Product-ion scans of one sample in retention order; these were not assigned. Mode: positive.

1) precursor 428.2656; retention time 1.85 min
245.1328 [242]
244.1292 [999]
229.1502 [70]
227.0997 [100]
217.1224 [110]
197.1260 [87]
157.1347 [203]
147.0807 [216]
86.0995 [142]
70.0635 [94]

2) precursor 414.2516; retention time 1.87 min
245.1352 [146]
244.1300 [999]
227.1050 [237]
213.1249 [121]
148.0797 [51]
147.0773 [497]
143.1199 [146]
130.0515 [173]
86.0975 [84]
70.0673 [66]

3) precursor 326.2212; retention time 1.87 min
215.1410 [69]
214.1248 [92]
213.1241 [999]
190.0341 [159]
183.1592 [125]
181.1001 [72]
167.1494 [76]
154.0661 [67]
116.0790 [116]
70.0695 [172]

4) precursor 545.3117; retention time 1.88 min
332.1547 [138]
296.1308 [164]
272.1824 [119]
252.0966 [125]
244.1300 [340]
230.1143 [563]
215.1435 [999]
213.0941 [138]
181.1001 [138]
155.0884 [132]

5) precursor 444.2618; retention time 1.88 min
328.1474 [160]
244.1302 [999]
231.1035 [391]
230.1160 [445]
213.0951 [226]
185.0916 [191]
173.1335 [177]
130.0531 [141]
86.0950 [158]
70.0675 [170]

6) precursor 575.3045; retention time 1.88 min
429.2096 [198]
428.2125 [999]
332.1601 [142]
331.1684 [334]
245.1304 [481]
244.1284 [240]
226.1193 [326]
217.1327 [849]
216.1037 [274]
120.0836 [316]

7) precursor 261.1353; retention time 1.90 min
233.1315 [123]
175.0697 [109]
155.0839 [194]
154.0729 [642]
137.0779 [132]
136.0773 [514]
119.0497 [278]
113.0759 [152]
107.0518 [999]
84.0538 [104]

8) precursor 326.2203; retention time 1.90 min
283.1361 [92]
214.1301 [299]
213.1246 [999]
211.1420 [182]
202.0904 [83]
190.0324 [139]
183.1561 [211]
172.0458 [101]
116.0719 [168]
70.0671 [189]

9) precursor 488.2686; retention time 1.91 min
342.1855 [300]
341.1827 [999]
245.1268 [371]
244.1308 [901]
229.1551 [693]
217.1366 [521]
182.0484 [402]
171.0808 [165]
147.0745 [400]
120.0826 [193]

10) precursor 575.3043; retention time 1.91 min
429.2193 [111]
428.2140 [714]
331.1613 [641]
245.1292 [493]
244.1264 [100]
226.1238 [222]
217.1315 [999]
198.1207 [122]
120.0816 [155]
70.0642 [132]

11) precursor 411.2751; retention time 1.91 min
290.1288 [43]
244.1316 [329]
227.1007 [49]
214.1300 [204]
213.1239 [999]
199.1426 [44]
171.1496 [110]
147.0771 [216]
143.1205 [68]
116.0720 [225]

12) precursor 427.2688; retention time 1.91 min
314.1712 [999]
245.1222 [184]
244.1288 [241]
217.1167 [609]
211.1461 [366]
195.1111 [145]
187.1021 [174]
183.1465 [351]
169.1303 [115]
70.0655 [177]

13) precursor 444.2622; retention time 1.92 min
245.1341 [158]
244.1306 [999]
231.0991 [458]
230.1152 [111]
227.1117 [77]
213.0983 [79]
173.1307 [155]
147.0761 [340]
130.0522 [91]
86.0996 [127]

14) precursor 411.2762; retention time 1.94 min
244.1259 [51]
215.1326 [22]
214.1272 [74]
213.1246 [999]
200.1470 [24]
199.1447 [31]
171.1498 [133]
116.0749 [106]
72.0832 [25]
70.0677 [68]

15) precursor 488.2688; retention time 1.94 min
341.1857 [606]
245.1263 [302]
244.1314 [816]
229.1565 [999]
217.1334 [600]
182.0452 [315]
171.0790 [174]
147.0738 [302]
120.0793 [227]
70.0642 [165]

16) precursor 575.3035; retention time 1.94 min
429.2165 [295]
428.2158 [999]
331.1625 [641]
313.1509 [187]
246.1355 [161]
245.1277 [660]
234.1142 [168]
226.1174 [413]
217.1325 [953]
120.0798 [495]

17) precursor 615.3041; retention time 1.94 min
376.1528 [66]
369.1799 [151]
351.1691 [91]
286.1429 [55]
248.1118 [67]
247.1107 [999]
240.1319 [120]
209.0939 [69]
205.0944 [53]
150.0623 [61]

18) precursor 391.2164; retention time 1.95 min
256.1408 [109]
244.1319 [999]
241.1170 [112]
228.1137 [106]
218.0515 [106]
198.1322 [106]
156.1062 [92]
147.0845 [298]
130.0520 [229]
84.0479 [103]

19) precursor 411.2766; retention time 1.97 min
214.1258 [139]
213.1254 [999]
199.1441 [21]
172.1545 [27]
171.1491 [120]
116.0745 [116]
72.0831 [29]
70.0683 [42]

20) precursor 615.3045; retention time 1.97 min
376.1538 [57]
369.1751 [131]
351.1700 [87]
248.1134 [94]
247.1118 [999]
240.1351 [113]
222.1246 [55]
209.0910 [85]
150.0594 [59]
129.1056 [75]

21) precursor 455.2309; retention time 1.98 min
358.2277 [142]
292.1302 [112]
216.1432 [127]
215.1404 [999]
213.0920 [117]
181.1066 [127]
180.0725 [104]
169.1361 [194]
144.0780 [92]
84.0453 [94]

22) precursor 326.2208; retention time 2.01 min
229.1606 [115]
214.1276 [141]
213.1242 [999]
190.0369 [77]
183.1510 [94]
146.0302 [68]
116.0731 [168]
98.0627 [102]
86.0992 [236]
70.0674 [99]

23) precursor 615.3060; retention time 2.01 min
369.1794 [157]
368.1578 [112]
258.1077 [211]
247.1113 [999]
240.1054 [175]
230.1497 [133]
229.1510 [270]
209.0879 [137]
195.0848 [112]
150.0610 [170]

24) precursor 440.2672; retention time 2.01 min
327.1715 [227]
326.1992 [257]
230.1159 [216]
229.1582 [199]
213.0972 [294]
212.1032 [999]
211.1433 [813]
196.0610 [426]
183.1516 [288]
70.0696 [316]

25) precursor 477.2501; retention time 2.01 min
378.1276 [501]
249.0981 [150]
244.0957 [166]
237.1214 [171]
229.1525 [999]
217.1117 [159]
214.0566 [234]
168.0667 [203]
157.0993 [141]
151.0625 [294]

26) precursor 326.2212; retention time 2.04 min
215.1352 [95]
214.1320 [142]
213.1248 [999]
183.1533 [110]
172.0446 [113]
146.0331 [79]
116.0726 [256]
98.0621 [93]
86.0987 [187]
70.0682 [117]

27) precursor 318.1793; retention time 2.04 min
301.1755 [258]
300.1712 [999]
283.1355 [183]
255.1191 [165]
244.1638 [405]
227.1230 [256]
158.0637 [169]
153.1018 [390]
147.1145 [258]
120.0832 [272]

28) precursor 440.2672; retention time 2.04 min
327.1746 [283]
230.1148 [202]
229.1546 [374]
213.1041 [120]
212.1045 [999]
211.1473 [159]
196.0656 [322]
183.1510 [225]
181.0947 [109]
167.0853 [405]

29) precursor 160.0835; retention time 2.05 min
144.0450 [134]
140.0493 [176]
132.0506 [134]
130.0693 [246]
118.0671 [612]
117.0583 [999]
116.0506 [352]
105.0495 [190]
91.0570 [218]
77.0346 [331]

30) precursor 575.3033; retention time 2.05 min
429.2167 [128]
428.2159 [999]
332.1522 [105]
331.1673 [309]
245.1326 [288]
226.1218 [214]
217.1329 [595]
216.0990 [108]
215.1414 [141]
198.1178 [128]

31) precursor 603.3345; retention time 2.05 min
457.2448 [96]
408.1864 [68]
262.1249 [82]
261.1259 [99]
245.1346 [103]
244.1302 [999]
233.1332 [140]
197.1305 [167]
169.1344 [141]
147.0803 [71]

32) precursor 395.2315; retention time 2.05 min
334.1800 [205]
276.1764 [140]
267.1186 [157]
266.1292 [678]
249.1018 [324]
248.1189 [151]
227.1308 [125]
217.1229 [228]
155.0908 [546]
110.0740 [999]

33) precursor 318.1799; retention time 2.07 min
300.1719 [999]
255.1097 [275]
244.1645 [284]
227.1192 [459]
181.0994 [244]
173.1294 [156]
153.1042 [157]
125.0758 [170]
120.0821 [197]
84.0835 [153]

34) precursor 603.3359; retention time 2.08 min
504.2412 [83]
360.1919 [70]
261.1250 [97]
245.1312 [131]
244.1314 [999]
233.1299 [83]
227.1030 [125]
197.1286 [226]
169.1370 [94]
147.0774 [122]

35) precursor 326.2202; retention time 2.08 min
229.1596 [585]
215.1381 [423]
213.1218 [785]
208.1150 [266]
190.0320 [342]
183.1508 [999]
146.0302 [382]
116.0763 [339]
86.0985 [339]
70.0689 [455]

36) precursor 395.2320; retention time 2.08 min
363.1902 [259]
328.1322 [198]
322.1787 [215]
266.1281 [707]
245.1192 [210]
217.1182 [302]
176.0906 [213]
155.0946 [999]
110.0752 [621]
70.0687 [226]

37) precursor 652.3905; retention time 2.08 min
634.3569 [149]
339.2050 [186]
322.1790 [145]
315.1764 [147]
314.1739 [999]
226.1231 [73]
217.1195 [300]
209.0962 [70]
208.1102 [166]
181.1001 [77]

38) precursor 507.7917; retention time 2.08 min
491.2372 [276]
474.2189 [542]
363.1782 [456]
346.1537 [368]
345.1750 [254]
314.1743 [982]
266.1270 [471]
217.1192 [999]
213.1264 [377]
155.0933 [264]

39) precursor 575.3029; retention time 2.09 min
429.2044 [198]
428.2162 [999]
331.1602 [566]
245.1278 [465]
244.1329 [253]
231.1189 [170]
230.1143 [387]
217.1358 [400]
198.1317 [173]
120.0865 [249]

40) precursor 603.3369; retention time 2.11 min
504.2447 [51]
407.1914 [73]
261.1263 [54]
245.1335 [78]
244.1312 [999]
233.1289 [87]
197.1303 [191]
169.1362 [96]
147.0773 [154]
136.0768 [52]

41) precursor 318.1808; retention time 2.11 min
301.1643 [128]
300.1732 [999]
255.1220 [146]
244.1684 [358]
227.1211 [570]
181.1021 [190]
153.1055 [287]
147.1171 [326]
125.0716 [195]
84.0845 [148]

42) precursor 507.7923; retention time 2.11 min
491.2302 [237]
474.2101 [390]
363.1790 [539]
346.1556 [254]
345.1669 [411]
328.1828 [304]
314.1712 [884]
266.1209 [747]
217.1203 [999]
110.0723 [295]

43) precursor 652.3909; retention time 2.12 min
634.3571 [122]
339.2058 [244]
322.1777 [144]
321.1912 [90]
315.1764 [168]
314.1731 [999]
276.1719 [69]
226.1199 [67]
217.1189 [415]
208.1105 [120]

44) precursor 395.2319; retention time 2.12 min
363.1731 [357]
266.1267 [999]
249.0979 [205]
217.1135 [384]
211.1450 [341]
208.1127 [194]
155.0947 [579]
120.0783 [166]
110.0713 [256]
70.0675 [177]

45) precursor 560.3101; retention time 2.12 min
330.2001 [39]
245.1168 [68]
232.1038 [51]
231.1000 [432]
218.1220 [75]
217.1206 [999]
203.1050 [367]
199.1131 [37]
185.0952 [38]
140.0717 [68]

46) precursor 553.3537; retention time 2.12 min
327.1667 [160]
245.1357 [101]
244.1300 [999]
230.1134 [76]
212.1082 [180]
211.1443 [251]
183.1494 [151]
169.1366 [64]
167.0851 [58]
147.0776 [81]

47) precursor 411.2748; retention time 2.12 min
244.1255 [82]
227.0984 [90]
214.1326 [128]
213.1237 [999]
199.1475 [114]
188.0800 [74]
182.0796 [74]
171.1558 [126]
116.0757 [112]
110.0734 [102]

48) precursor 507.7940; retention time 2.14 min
474.2134 [257]
363.1778 [371]
345.1684 [231]
328.1868 [209]
314.1723 [466]
266.1267 [302]
246.1206 [169]
217.1190 [999]
110.0746 [340]
70.0694 [161]

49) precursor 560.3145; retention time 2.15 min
330.2101 [48]
245.1173 [50]
232.1011 [44]
231.0986 [612]
218.1227 [71]
217.1209 [999]
203.1034 [267]
168.0678 [35]
140.0716 [35]
70.0685 [43]

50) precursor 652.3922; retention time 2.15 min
635.3539 [61]
634.3566 [129]
339.2017 [236]
322.1786 [114]
321.1930 [93]
315.1753 [95]
314.1726 [999]
276.1730 [83]
217.1212 [403]
208.1100 [131]

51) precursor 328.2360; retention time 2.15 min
276.1690 [155]
230.1627 [228]
229.1553 [999]
215.1398 [444]
213.1296 [248]
208.1055 [171]
207.1163 [193]
183.1480 [429]
181.1007 [197]
70.0671 [387]

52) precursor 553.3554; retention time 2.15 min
343.1946 [63]
327.1715 [51]
245.1347 [104]
244.1303 [999]
229.1542 [83]
227.1033 [102]
212.1057 [161]
211.1454 [231]
183.1481 [153]
147.0786 [138]

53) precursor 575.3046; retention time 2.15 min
428.2128 [927]
331.1625 [429]
246.1293 [279]
245.1283 [628]
234.1071 [249]
226.1228 [331]
217.1327 [999]
216.0978 [222]
120.0817 [376]
115.0909 [179]

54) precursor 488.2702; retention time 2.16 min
341.1819 [999]
279.1387 [102]
245.1259 [394]
244.1315 [599]
233.1273 [97]
217.1363 [326]
197.1273 [231]
195.1092 [96]
147.0782 [118]
120.0803 [124]

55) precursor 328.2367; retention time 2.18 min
322.1706 [124]
276.1722 [73]
230.1593 [183]
229.1565 [749]
216.1393 [117]
215.1409 [999]
208.1113 [92]
183.1505 [153]
169.1369 [129]
70.0691 [400]

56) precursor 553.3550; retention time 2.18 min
440.2446 [37]
310.2150 [78]
245.1338 [90]
244.1314 [999]
229.1542 [27]
227.1034 [73]
211.1449 [404]
183.1518 [159]
148.0837 [28]
147.0782 [128]

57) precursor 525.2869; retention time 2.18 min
523.2067 [31]
394.1562 [35]
245.1333 [85]
244.1311 [999]
227.1060 [176]
173.0852 [37]
147.0784 [149]
141.0768 [41]
86.0982 [58]
70.0676 [35]

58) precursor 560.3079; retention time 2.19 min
360.1949 [205]
263.1410 [158]
246.1249 [199]
245.1172 [999]
231.0998 [642]
217.1223 [440]
203.1041 [226]
170.1044 [155]
169.0971 [164]
120.0810 [291]

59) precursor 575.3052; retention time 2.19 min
575.2974 [191]
429.2192 [253]
428.2129 [963]
331.1610 [856]
314.1327 [151]
245.1282 [473]
227.1233 [215]
226.1189 [215]
217.1308 [999]
120.0819 [182]

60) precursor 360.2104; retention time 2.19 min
263.1308 [86]
259.0053 [80]
230.1556 [130]
229.1552 [999]
217.1391 [110]
201.1041 [128]
183.1476 [88]
179.1158 [84]
159.0507 [78]
154.1613 [92]

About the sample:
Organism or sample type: Pseudomonas aeruginosa
Acquired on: microTOF LC
Study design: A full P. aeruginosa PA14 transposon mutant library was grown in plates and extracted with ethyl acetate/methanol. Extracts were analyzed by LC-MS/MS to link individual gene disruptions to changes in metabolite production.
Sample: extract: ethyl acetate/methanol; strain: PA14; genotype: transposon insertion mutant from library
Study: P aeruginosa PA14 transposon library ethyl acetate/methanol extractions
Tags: proteomics
